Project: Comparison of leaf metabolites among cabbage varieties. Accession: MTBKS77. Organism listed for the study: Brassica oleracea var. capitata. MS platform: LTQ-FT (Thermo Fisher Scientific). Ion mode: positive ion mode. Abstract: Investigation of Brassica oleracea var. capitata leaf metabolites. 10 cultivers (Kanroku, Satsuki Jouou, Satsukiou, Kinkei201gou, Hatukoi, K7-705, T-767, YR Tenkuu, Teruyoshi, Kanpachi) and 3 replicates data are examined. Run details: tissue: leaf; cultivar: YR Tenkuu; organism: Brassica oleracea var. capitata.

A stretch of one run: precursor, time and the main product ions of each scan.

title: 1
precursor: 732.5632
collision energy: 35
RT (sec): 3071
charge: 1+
peak_mz,Height
552.507,85
570.427,1000
683.264,21
714.573,81
END

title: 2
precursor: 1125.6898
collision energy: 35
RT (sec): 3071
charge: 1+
peak_mz,Height
864.523,21
865.508,22
995.573,68
996.751,88
1038.648,32
1039.717,43
1063.702,25
1066.111,201
1066.864,860
1067.681,1000
1096.594,32
1097.625,51
1106.657,177
1107.627,326
END

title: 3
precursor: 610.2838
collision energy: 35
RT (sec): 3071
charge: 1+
peak_mz,Height
195.087,161
224.180,24
236.169,76
348.253,22
365.236,118
366.238,42
368.170,123
397.220,994
398.232,245
404.187,21
413.336,21
434.184,29
436.238,141
437.253,29
448.234,1000
449.299,241
577.307,225
578.311,89
591.298,22
592.215,30
END

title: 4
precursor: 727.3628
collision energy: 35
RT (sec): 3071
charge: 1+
peak_mz,Height
224.057,139
313.294,218
351.989,125
375.379,76
386.288,377
401.306,225
434.673,281
443.154,103
450.747,123
467.204,93
499.604,169
515.090,130
524.564,91
527.240,100
545.722,160
546.726,106
562.457,93
611.478,127
613.408,290
615.455,165
621.947,214
652.895,103
655.373,87
656.392,69
658.278,131
664.502,80
670.525,104
679.808,109
681.526,1000
682.705,93
691.609,115
699.101,123
707.104,172
708.516,277
709.374,163
710.692,98
END

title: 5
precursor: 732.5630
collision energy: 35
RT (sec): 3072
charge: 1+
peak_mz,Height
552.462,107
570.424,1000
714.393,42
END

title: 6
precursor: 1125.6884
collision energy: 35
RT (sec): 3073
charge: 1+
peak_mz,Height
864.495,25
899.620,22
995.658,72
996.638,49
1038.663,32
1039.621,33
1066.553,1000
1067.629,849
1096.581,34
1097.718,34
1106.619,233
1107.651,243
END

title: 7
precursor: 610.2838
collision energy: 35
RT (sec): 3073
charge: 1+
peak_mz,Height
174.212,33
195.105,156
224.247,23
236.170,62
336.214,22
365.220,103
366.233,45
368.230,108
369.340,29
397.249,917
398.289,223
436.135,159
437.261,41
448.219,1000
449.208,235
577.259,221
578.256,76
591.246,25
592.314,28
END

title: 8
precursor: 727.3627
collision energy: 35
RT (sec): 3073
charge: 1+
peak_mz,Height
218.237,65
224.118,52
435.274,134
445.205,114
449.212,138
457.301,87
470.394,73
487.392,328
500.744,111
540.332,57
545.623,176
561.430,53
581.579,165
603.088,79
612.542,115
613.685,101
614.622,188
615.626,211
623.428,119
626.264,122
628.457,195
629.408,70
642.459,64
657.504,90
663.591,137
670.105,87
670.765,150
680.800,303
681.611,1000
690.280,162
693.327,62
699.183,98
708.400,416
709.491,167
710.201,307
711.749,111
END

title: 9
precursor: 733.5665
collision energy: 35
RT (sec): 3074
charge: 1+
peak_mz,Height
333.227,44
461.530,34
463.341,22
505.430,25
517.521,82
537.052,33
552.398,41
553.600,197
570.405,273
571.508,1000
602.193,36
603.219,35
612.195,65
621.142,70
622.475,42
634.282,47
635.402,57
638.495,22
643.235,30
678.380,23
690.723,47
692.886,33
702.508,25
715.603,204
END

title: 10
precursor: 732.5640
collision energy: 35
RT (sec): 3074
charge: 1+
peak_mz,Height
552.475,100
570.320,1000
714.630,30
END

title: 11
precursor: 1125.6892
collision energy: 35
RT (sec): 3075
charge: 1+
peak_mz,Height
865.589,21
995.619,40
996.634,67
1038.555,22
1039.613,40
1066.576,549
1067.607,1000
1097.666,41
1106.576,93
1107.656,298
END

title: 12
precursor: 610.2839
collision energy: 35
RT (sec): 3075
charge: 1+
peak_mz,Height
174.098,23
195.105,167
224.253,22
236.221,68
365.250,135
366.209,61
368.174,131
369.258,22
397.253,1000
398.211,230
434.182,29
436.185,139
437.266,30
448.196,994
449.208,238
577.263,249
578.391,83
591.291,35
592.292,33
END

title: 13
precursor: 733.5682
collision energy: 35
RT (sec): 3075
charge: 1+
peak_mz,Height
382.307,30
453.524,20
481.471,29
521.885,21
553.488,107
570.818,282
571.492,1000
594.286,35
612.187,81
621.754,63
623.548,69
645.095,43
647.104,23
653.161,42
662.586,30
676.449,23
677.268,21
715.430,80
END

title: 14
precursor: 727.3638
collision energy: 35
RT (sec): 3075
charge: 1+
peak_mz,Height
353.338,105
361.267,75
405.363,425
443.418,153
475.753,119
479.454,84
482.537,208
486.363,67
488.942,78
495.331,103
502.868,121
514.229,69
516.264,111
523.080,41
542.452,91
550.349,161
554.984,39
564.852,212
585.646,59
587.583,245
599.659,103
612.502,41
613.409,412
615.554,515
627.262,182
628.694,269
634.405,279
640.927,112
642.984,213
654.997,124
658.559,92
671.128,535
680.542,126
681.695,1000
698.592,320
708.594,41
END

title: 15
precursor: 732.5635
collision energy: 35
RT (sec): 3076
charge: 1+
peak_mz,Height
552.431,90
570.322,1000
END

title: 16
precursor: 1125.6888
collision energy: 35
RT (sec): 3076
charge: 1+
peak_mz,Height
864.552,24
995.562,81
996.635,56
1038.693,36
1039.710,40
1066.625,1000
1067.637,889
1096.709,35
1097.714,32
1106.619,225
1107.701,214
END

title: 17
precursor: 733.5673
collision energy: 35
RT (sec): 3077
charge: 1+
peak_mz,Height
448.454,30
455.353,25
464.905,21
475.357,20
553.353,68
570.381,223
571.358,1000
593.694,43
602.352,35
612.323,31
621.342,83
622.624,35
629.799,35
632.856,48
635.562,44
686.030,23
710.770,30
715.917,36
719.785,28
END

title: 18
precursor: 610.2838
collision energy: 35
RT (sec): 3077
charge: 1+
peak_mz,Height
174.153,30
195.116,154
224.226,26
236.181,83
365.229,104
366.253,48
368.185,112
397.261,971
398.256,253
434.159,22
436.130,149
437.316,28
448.172,1000
449.309,280
577.284,222
578.288,96
591.370,22
592.316,36
END

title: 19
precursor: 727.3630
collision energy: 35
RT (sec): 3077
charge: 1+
peak_mz,Height
227.986,91
358.207,65
389.328,169
393.264,123
403.052,138
429.180,95
435.459,195
440.766,288
463.129,102
469.248,121
470.411,43
481.398,225
497.230,172
503.598,181
515.473,339
527.909,67
530.247,169
545.376,161
546.639,58
559.466,235
565.437,86
612.542,34
613.254,103
615.640,123
640.377,92
666.836,204
668.128,411
669.846,91
671.616,211
681.525,1000
684.200,581
700.765,203
708.790,390
709.818,193
710.654,71
713.513,188
END

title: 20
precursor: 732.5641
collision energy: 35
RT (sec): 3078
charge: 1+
peak_mz,Height
552.469,103
570.369,1000
END

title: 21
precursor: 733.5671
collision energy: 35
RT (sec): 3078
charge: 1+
peak_mz,Height
393.073,33
417.387,48
455.477,22
463.149,34
486.404,23
508.105,32
521.316,34
523.423,26
531.562,39
553.032,76
553.690,56
570.282,360
571.381,1000
586.638,26
600.554,43
612.289,50
622.658,23
623.454,42
626.401,47
627.489,34
635.447,28
653.518,23
659.148,23
692.617,43
715.568,75
END

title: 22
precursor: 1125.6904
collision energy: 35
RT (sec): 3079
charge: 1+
peak_mz,Height
864.510,24
995.586,69
996.610,63
1038.699,33
1039.721,34
1065.890,108
1066.615,1000
1067.618,820
1096.650,35
1097.663,26
1106.695,239
1107.673,216
END

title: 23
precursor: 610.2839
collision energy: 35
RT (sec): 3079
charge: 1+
peak_mz,Height
174.188,23
195.089,148
224.216,24
236.273,55
336.152,23
365.279,112
366.284,36
368.217,102
397.228,949
398.295,302
434.207,25
436.229,125
437.260,35
448.244,1000
449.207,309
577.271,203
578.332,107
591.279,27
592.247,33
END

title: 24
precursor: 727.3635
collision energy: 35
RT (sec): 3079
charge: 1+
peak_mz,Height
304.859,109
320.879,60
383.064,91
385.186,212
391.430,135
397.427,131
411.217,142
457.334,82
458.262,285
459.265,69
471.105,88
503.428,262
559.340,98
564.758,176
583.689,137
609.366,122
612.125,54
614.455,473
615.641,102
640.377,78
641.346,140
643.226,69
651.246,120
656.380,96
667.057,97
671.424,54
681.578,1000
683.806,160
684.810,85
686.870,242
695.126,146
698.528,202
699.421,124
708.589,176
709.375,280
710.014,279
END

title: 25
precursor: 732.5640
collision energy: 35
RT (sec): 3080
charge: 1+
peak_mz,Height
552.431,103
570.335,1000
714.459,30
END

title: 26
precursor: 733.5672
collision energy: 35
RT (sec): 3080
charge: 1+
peak_mz,Height
552.381,68
553.550,149
570.229,130
570.870,139
571.490,1000
621.273,37
622.564,22
686.075,22
702.452,21
715.572,117
END

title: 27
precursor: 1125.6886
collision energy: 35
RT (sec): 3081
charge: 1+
peak_mz,Height
995.746,68
996.667,40
1038.515,31
1039.628,30
1066.625,1000
1067.631,663
1096.657,28
1097.756,26
1106.622,216
1107.664,182
END

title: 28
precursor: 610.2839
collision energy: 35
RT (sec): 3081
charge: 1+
peak_mz,Height
174.126,23
195.176,156
224.266,32
236.135,70
365.232,116
366.205,39
368.169,122
397.213,945
398.231,277
434.309,31
436.147,153
437.196,32
448.196,1000
449.222,251
577.302,217
578.340,101
591.206,23
592.238,38
END

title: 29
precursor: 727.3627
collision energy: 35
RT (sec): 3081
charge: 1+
peak_mz,Height
261.995,107
266.974,186
313.230,76
350.962,368
369.292,141
373.166,136
389.288,101
431.668,122
443.288,212
446.325,130
470.237,80
471.135,156
477.089,158
481.495,77
499.539,82
504.021,283
515.377,83
516.151,227
547.347,105
568.138,101
587.209,234
597.644,373
612.434,127
615.541,574
623.248,81
626.628,190
677.525,105
680.601,109
681.586,1000
691.466,174
693.238,118
694.928,179
708.382,277
709.380,382
710.974,90
713.986,152
END

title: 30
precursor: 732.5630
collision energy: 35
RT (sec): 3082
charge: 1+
peak_mz,Height
552.491,122
569.873,104
570.498,1000
END
